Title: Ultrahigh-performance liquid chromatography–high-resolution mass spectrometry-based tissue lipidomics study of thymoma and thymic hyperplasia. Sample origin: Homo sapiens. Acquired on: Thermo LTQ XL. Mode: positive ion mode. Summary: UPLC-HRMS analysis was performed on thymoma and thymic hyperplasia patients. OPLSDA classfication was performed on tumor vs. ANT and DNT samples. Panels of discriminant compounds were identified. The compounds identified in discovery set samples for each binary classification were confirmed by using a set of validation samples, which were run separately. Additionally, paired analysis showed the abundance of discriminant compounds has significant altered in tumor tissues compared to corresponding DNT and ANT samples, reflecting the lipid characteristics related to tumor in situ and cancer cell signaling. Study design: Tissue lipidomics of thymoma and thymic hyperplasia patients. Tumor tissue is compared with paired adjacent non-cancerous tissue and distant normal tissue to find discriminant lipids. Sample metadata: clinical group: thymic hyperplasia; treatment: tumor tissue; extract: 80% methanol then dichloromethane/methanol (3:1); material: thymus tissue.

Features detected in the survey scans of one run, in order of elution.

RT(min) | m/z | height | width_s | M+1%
6.24 | 558.484 | 2.4e4 | 9 | -
6.24 | 200.029 | 8.3e3 | 5 | -
6.24 | 338.334 | 8.1e3 | 8 | -
6.24 | 518.492 | 6.7e3 | 12 | -
6.24 | 704.634 | 6.7e3 | 11 | -
6.26 | 748.526 | 2.7e4 | 12 | 39
6.28 | 764.522 | 2.8e4 | 11 | 59
6.28 | 581.560 | 6.7e3 | 13 | 38
6.29 | 941.823 | 9.1e3 | 10 | 59
6.31 | 559.488 | 8.5e3 | 9 | -
6.31 | 430.416 | 4.5e3 | 14 | -
6.32 | 732.534 | 1.2e4 | 10 | -
6.32 | 338.329 | 1.0e4 | 16 | -
6.32 | 754.618 | 7.1e3 | 24 | -
6.32 | 151.097 | 5.3e3 | 27 | -
6.32 | 762.045 | 4.9e3 | 16 | 130
6.34 | 722.511 | 2.1e4 | 8 | 38
6.34 | 782.659 | 1.2e4 | 12 | 38
6.34 | 782.470 | 1.2e4 | 13 | -
6.34 | 424.450 | 7.3e3 | 11 | -
6.36 | 754.535 | 1.9e4 | 11 | 42
6.36 | 768.590 | 1.7e4 | 17 | 47
6.36 | 790.536 | 1.1e4 | 9 | 56
6.36 | 783.504 | 7.6e3 | 11 | -
6.36 | 800.085 | 7.1e3 | 9 | -
6.36 | 408.335 | 6.6e3 | 25 | -
6.36 | 195.896 | 6.1e3 | 10 | -
6.36 | 782.330 | 5.2e3 | 8 | 159
6.36 | 770.509 | 5.0e3 | 12 | -
6.37 | 198.156 | 1.8e4 | 13 | -
6.37 | 410.761 | 1.7e4 | 8 | 30
6.37 | 384.359 | 1.7e4 | 49 | -
6.37 | 820.522 | 1.5e4 | 9 | 78
6.37 | 195.645 | 1.2e4 | 11 | -
6.37 | 200.025 | 1.2e4 | 11 | -
6.37 | 429.420 | 1.2e4 | 11 | -
6.37 | 866.519 | 7.5e3 | 12 | 72
6.37 | 128.070 | 7.0e3 | 12 | -
6.37 | 445.399 | 6.6e3 | 40 | -
6.37 | 966.188 | 6.0e3 | 21 | -
